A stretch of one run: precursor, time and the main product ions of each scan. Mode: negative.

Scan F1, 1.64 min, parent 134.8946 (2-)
m/z (Th) | 54.0419 | 59.5545 | 59.7770 | 101.3309 | 134.8948 | 137.5547 | 149.7616
Int. | 3 | 3 | 3 | 3 | 100 | 4 | 3

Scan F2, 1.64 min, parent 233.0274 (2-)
m/z (Th) | 50.7380 | 50.7648 | 54.4297 | 55.0159 | 55.2347 | 55.2466 | 55.3888 | 57.0827 | 58.7658 | 67.7164 | 74.3440 | 81.8503 | 89.7720 | 92.6558 | 94.7649 | 104.3732 | 106.3340 | 150.7397 | 162.5201 | 178.0823 | 216.1343 | 233.0281
Int. | 6 | 5 | 6 | 5 | 6 | 6 | 6 | 6 | 5 | 6 | 6 | 6 | 6 | 7 | 5 | 6 | 6 | 6 | 6 | 7 | 7 | 100

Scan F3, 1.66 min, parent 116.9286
m/z (Th) | 73.0292 | 99.9258 | 116.9287
Int. | 1 | 10 | 100

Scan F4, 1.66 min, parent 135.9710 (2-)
m/z (Th) | 50.1474 | 53.9198 | 54.0409 | 55.0745 | 58.7144 | 60.4973 | 62.9156 | 66.6657 | 79.3352 | 79.9572 | 80.9649 | 87.1063 | 91.6324 | 105.9605 | 109.9421 | 124.6099 | 124.8754 | 135.9711 | 148.4630 | 154.6301
Int. | 1 | 1 | 1 | 1 | 1 | 1 | 1 | 1 | 1 | 1 | 7 | 1 | 1 | 1 | 8 | 1 | 1 | 100 | 1 | 1

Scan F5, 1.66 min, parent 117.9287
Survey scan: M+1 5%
m/z (Th) | 57.0393 | 87.9712 | 100.9258 | 117.9288
Int. | 1 | 1 | 9 | 100

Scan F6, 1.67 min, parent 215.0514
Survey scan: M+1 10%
m/z (Th) | 51.0835 | 54.4867 | 55.3721 | 60.6163 | 63.7499 | 66.3102 | 66.4570 | 66.9242 | 69.8404 | 81.0137 | 84.3473 | 84.5349 | 95.8271 | 98.1952 | 107.6125 | 109.2253 | 118.8093 | 170.3680 | 215.0515
Int. | 1 | 2 | 1 | 1 | 1 | 1 | 1 | 1 | 1 | 2 | 1 | 2 | 2 | 2 | 2 | 1 | 1 | 2 | 100

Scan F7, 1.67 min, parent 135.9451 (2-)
m/z (Th) | 70.6923 | 79.9572 | 80.9649 | 105.9604 | 109.9421 | 135.9452
Int. | 6 | 6 | 52 | 26 | 87 | 100

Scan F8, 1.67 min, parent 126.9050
m/z (Th) | 52.1641 | 58.4791 | 71.4600 | 79.4872 | 81.1907 | 87.9280 | 96.2196 | 102.4454 | 107.7810 | 110.2076 | 112.1687 | 119.3813 | 126.9051
Int. | 2 | 3 | 3 | 3 | 2 | 3 | 3 | 3 | 3 | 3 | 3 | 3 | 100

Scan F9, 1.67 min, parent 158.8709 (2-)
m/z (Th) | 52.4912 | 57.9816 | 62.0995 | 74.1503 | 78.0871 | 87.8606 | 112.3596 | 116.9285 | 117.7196 | 123.6241 | 123.9021 | 131.5841 | 132.9975 | 164.7566
Int. | 4 | 3 | 4 | 4 | 4 | 4 | 4 | 6 | 4 | 5 | 100 | 4 | 4 | 5

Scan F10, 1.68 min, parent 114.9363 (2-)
m/z (Th) | 91.6338 | 97.9315 | 114.9365
Int. | 1 | 2 | 100

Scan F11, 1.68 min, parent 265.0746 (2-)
m/z (Th) | 53.6862 | 53.8502 | 59.0133 | 60.3931 | 63.0088 | 63.4777 | 63.9554 | 66.8065 | 69.8908 | 94.8632 | 96.9601 | 100.0997 | 101.8067 | 115.5750 | 116.1796 | 117.9632 | 120.8724 | 124.3116 | 136.9445 | 145.7750 | 151.1163 | 178.3123 | 189.3858 | 209.2841 | 221.5849 | 229.5098 | 268.6227 | 275.7215 | 278.0705
Int. | 44 | 51 | 97 | 43 | 49 | 37 | 50 | 46 | 47 | 50 | 100 | 47 | 45 | 60 | 53 | 58 | 53 | 47 | 52 | 56 | 58 | 56 | 57 | 55 | 54 | 54 | 67 | 56 | 53

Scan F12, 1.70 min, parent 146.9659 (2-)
m/z (Th) | 61.9879 | 146.9659
Int. | 100 | 3

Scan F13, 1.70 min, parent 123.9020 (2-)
m/z (Th) | 52.5112 | 63.0145 | 64.5759 | 70.5481 | 78.2669 | 91.6325 | 96.1188 | 112.1582 | 118.3667 | 123.9021 | 137.6606
Int. | 1 | 1 | 1 | 1 | 1 | 1 | 1 | 1 | 1 | 100 | 1

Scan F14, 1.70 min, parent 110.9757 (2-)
m/z (Th) | 51.0751 | 52.1605 | 54.7868 | 58.2708 | 62.1358 | 62.9003 | 67.6624 | 76.3408 | 79.9571 | 80.5263 | 80.9651 | 83.4049 | 95.9345 | 95.9521 | 97.1777 | 98.8180 | 100.1961 | 110.9758 | 120.3683 | 122.6176 | 127.7539
Int. | 1 | 1 | 1 | 1 | 1 | 1 | 1 | 1 | 7 | 1 | 1 | 1 | 1 | 3 | 1 | 1 | 1 | 100 | 1 | 1 | 1

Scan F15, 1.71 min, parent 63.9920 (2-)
m/z (Th) | 63.9620 | 63.9921
Int. | 2 | 100

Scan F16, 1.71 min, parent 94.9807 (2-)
m/z (Th) | 50.7300 | 58.3282 | 59.7259 | 62.3482 | 67.0297 | 70.2458 | 72.8157 | 76.9697 | 79.9571 | 80.3415 | 88.5354 | 91.6339 | 94.9808 | 106.0805 | 109.5634
Int. | 1 | 1 | 1 | 1 | 1 | 1 | 1 | 1 | 30 | 1 | 1 | 1 | 100 | 1 | 1

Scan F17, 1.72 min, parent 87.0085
m/z (Th) | 50.7600 | 51.2894 | 53.3172 | 53.5517 | 55.0897 | 58.5672 | 87.0086
Int. | 30 | 30 | 39 | 35 | 32 | 38 | 100

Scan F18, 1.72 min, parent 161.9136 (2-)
m/z (Th) | 60.9095 | 61.9151 | 62.1087 | 71.9780 | 81.5874 | 81.6459 | 87.6161 | 92.8058 | 94.3611 | 104.9550 | 115.9208 | 131.6850 | 161.9137 | 165.6472 | 173.2274
Int. | 3 | 3 | 3 | 3 | 4 | 4 | 4 | 3 | 3 | 3 | 100 | 4 | 36 | 4 | 4

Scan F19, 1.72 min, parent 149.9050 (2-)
m/z (Th) | 64.0257 | 69.0180 | 70.2069 | 72.9443 | 104.4698 | 105.9548 | 108.2122 | 109.6117 | 110.8716 | 114.9364 | 144.5026 | 158.1277 | 168.1120 | 169.7209
Int. | 3 | 3 | 4 | 4 | 4 | 6 | 4 | 4 | 4 | 100 | 4 | 4 | 4 | 4

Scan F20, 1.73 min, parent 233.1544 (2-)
m/z (Th) | 50.5808 | 51.2969 | 51.7215 | 54.0791 | 55.8681 | 61.5357 | 63.2469 | 68.8489 | 71.2349 | 71.7182 | 73.4549 | 79.1399 | 85.1627 | 104.0386 | 108.0217 | 128.3706 | 137.8270 | 137.9858 | 140.2341 | 149.5387 | 151.2617 | 172.3931 | 176.1354 | 177.7648 | 186.3620 | 195.3160 | 233.1548
Int. | 4 | 4 | 4 | 4 | 4 | 4 | 4 | 4 | 4 | 5 | 5 | 4 | 4 | 4 | 6 | 5 | 6 | 5 | 5 | 5 | 5 | 5 | 5 | 5 | 6 | 5 | 100

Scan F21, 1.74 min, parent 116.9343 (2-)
m/z (Th) | 99.9258 | 116.9344
Int. | 59 | 100

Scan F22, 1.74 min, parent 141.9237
m/z (Th) | 53.0591 | 55.9139 | 61.0508 | 92.1073 | 99.9258 | 105.9055 | 109.9339 | 141.9240
Int. | 4 | 4 | 4 | 5 | 100 | 5 | 72 | 42

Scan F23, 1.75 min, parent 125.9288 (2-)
m/z (Th) | 64.5610 | 72.9889 | 74.3761 | 78.3723 | 80.3392 | 91.4746 | 108.7822 | 108.8885 | 110.4155 | 113.1732 | 118.8764 | 125.9290
Int. | 2 | 2 | 2 | 2 | 2 | 2 | 2 | 2 | 2 | 2 | 2 | 100

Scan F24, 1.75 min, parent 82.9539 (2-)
m/z (Th) | 59.7614 | 66.2538 | 66.9589 | 69.4329 | 70.3904 | 72.8422 | 82.9539 | 95.8788
Int. | 1 | 1 | 2 | 1 | 1 | 1 | 100 | 1

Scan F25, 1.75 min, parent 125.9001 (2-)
m/z (Th) | 50.3513 | 66.3867 | 67.4705 | 79.3289 | 79.4401 | 83.3437 | 83.8474 | 84.3451 | 91.0254 | 91.6328 | 92.5368 | 125.8999
Int. | 1 | 1 | 1 | 1 | 1 | 2 | 1 | 1 | 2 | 2 | 1 | 100

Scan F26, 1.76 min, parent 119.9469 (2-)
m/z (Th) | 59.9667 | 61.9406 | 61.9879 | 62.2186 | 63.5334 | 79.9571 | 119.9470 | 123.1699
Int. | 3 | 3 | 100 | 3 | 3 | 17 | 4 | 3

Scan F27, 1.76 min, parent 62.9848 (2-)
m/z (Th) | 62.9849 | 62.9921
Int. | 100 | 33

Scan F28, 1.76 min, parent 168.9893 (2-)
m/z (Th) | 50.2881 | 58.5247 | 60.2155 | 67.0450 | 71.3500 | 79.3633 | 81.1198 | 88.8411 | 90.5523 | 99.0050 | 106.0475 | 127.1845 | 130.2852 | 136.8969 | 153.0056 | 163.4832 | 168.9896 | 187.0151
Int. | 12 | 13 | 12 | 13 | 13 | 13 | 15 | 14 | 13 | 15 | 12 | 16 | 14 | 14 | 14 | 14 | 100 | 17

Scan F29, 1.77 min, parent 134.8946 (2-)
m/z (Th) | 56.4373 | 59.9418 | 62.3200 | 75.1863 | 86.7688 | 89.6830 | 91.6323 | 93.0232 | 94.3811 | 104.8062 | 127.8976 | 130.8272 | 134.8947 | 149.0438 | 152.9462
Int. | 4 | 3 | 3 | 3 | 4 | 4 | 8 | 4 | 3 | 3 | 4 | 5 | 100 | 4 | 4

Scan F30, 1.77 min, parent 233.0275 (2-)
m/z (Th) | 59.7494 | 60.1476 | 65.1348 | 65.4595 | 76.0772 | 111.9251 | 141.0020 | 146.5482 | 149.5889 | 175.5738 | 190.8097 | 233.0279
Int. | 3 | 3 | 3 | 4 | 4 | 4 | 6 | 4 | 4 | 4 | 5 | 100

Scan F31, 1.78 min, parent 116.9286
m/z (Th) | 73.0291 | 99.9258 | 116.9286
Int. | 1 | 11 | 100

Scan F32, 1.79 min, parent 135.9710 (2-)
m/z (Th) | 56.3184 | 58.4356 | 66.1312 | 69.8901 | 69.9179 | 72.0614 | 75.2930 | 77.3916 | 80.2675 | 80.9649 | 91.6331 | 94.9735 | 105.9604 | 109.8182 | 109.9420 | 125.1942 | 125.1993 | 129.6996 | 135.9711
Int. | 1 | 1 | 1 | 1 | 1 | 1 | 1 | 1 | 1 | 6 | 1 | 1 | 1 | 1 | 7 | 1 | 1 | 1 | 100

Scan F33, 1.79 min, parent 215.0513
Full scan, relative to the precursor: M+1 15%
m/z (Th) | 63.0655 | 63.9409 | 80.9422 | 138.0111 | 215.0516
Int. | 1 | 1 | 1 | 1 | 100

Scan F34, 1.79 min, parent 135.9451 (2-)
m/z (Th) | 79.9570 | 80.9650 | 89.7983 | 105.9604 | 109.9421 | 135.9452
Int. | 7 | 95 | 7 | 26 | 92 | 100

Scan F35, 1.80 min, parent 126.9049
m/z (Th) | 66.9251 | 102.9146 | 111.8875 | 126.9052
Int. | 3 | 4 | 3 | 100

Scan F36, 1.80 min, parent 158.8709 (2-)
m/z (Th) | 53.4868 | 62.8415 | 75.3451 | 82.6434 | 88.6300 | 91.5534 | 97.6532 | 109.3717 | 116.9662 | 119.0706 | 123.9022 | 131.0744 | 135.5294 | 158.8709 | 178.3764
Int. | 3 | 4 | 4 | 4 | 4 | 4 | 4 | 5 | 4 | 5 | 100 | 4 | 4 | 8 | 6

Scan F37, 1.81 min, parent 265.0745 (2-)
m/z (Th) | 51.4548 | 51.7701 | 56.8478 | 57.4465 | 59.0132 | 59.9534 | 60.3687 | 63.5526 | 65.4965 | 65.7392 | 70.2681 | 70.7169 | 71.9780 | 76.8110 | 89.3716 | 96.9601 | 104.1630 | 124.1840 | 138.7890 | 145.4491 | 151.3620 | 168.8912 | 219.2563 | 239.7272 | 243.7960 | 279.5050
Int. | 36 | 39 | 43 | 41 | 100 | 43 | 35 | 42 | 35 | 35 | 42 | 42 | 36 | 47 | 39 | 86 | 39 | 49 | 52 | 51 | 40 | 45 | 53 | 50 | 44 | 44

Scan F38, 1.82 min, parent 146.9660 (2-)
m/z (Th) | 61.9879
Int. | 100

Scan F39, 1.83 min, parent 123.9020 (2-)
m/z (Th) | 56.1055 | 58.3784 | 59.6878 | 64.8471 | 70.9708 | 71.5133 | 101.5909 | 123.9022
Int. | 1 | 1 | 1 | 1 | 1 | 1 | 1 | 100

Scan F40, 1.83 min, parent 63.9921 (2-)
m/z (Th) | 63.9619 | 63.9921
Int. | 2 | 100

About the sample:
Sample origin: Mus musculus
MS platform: Thermo Exactive Plus Orbitrap
Genotype: wild type
Material: bone marrow-derived macrophages
Treatment: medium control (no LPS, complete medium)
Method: HILIC, negative mode
Time: 9 h
This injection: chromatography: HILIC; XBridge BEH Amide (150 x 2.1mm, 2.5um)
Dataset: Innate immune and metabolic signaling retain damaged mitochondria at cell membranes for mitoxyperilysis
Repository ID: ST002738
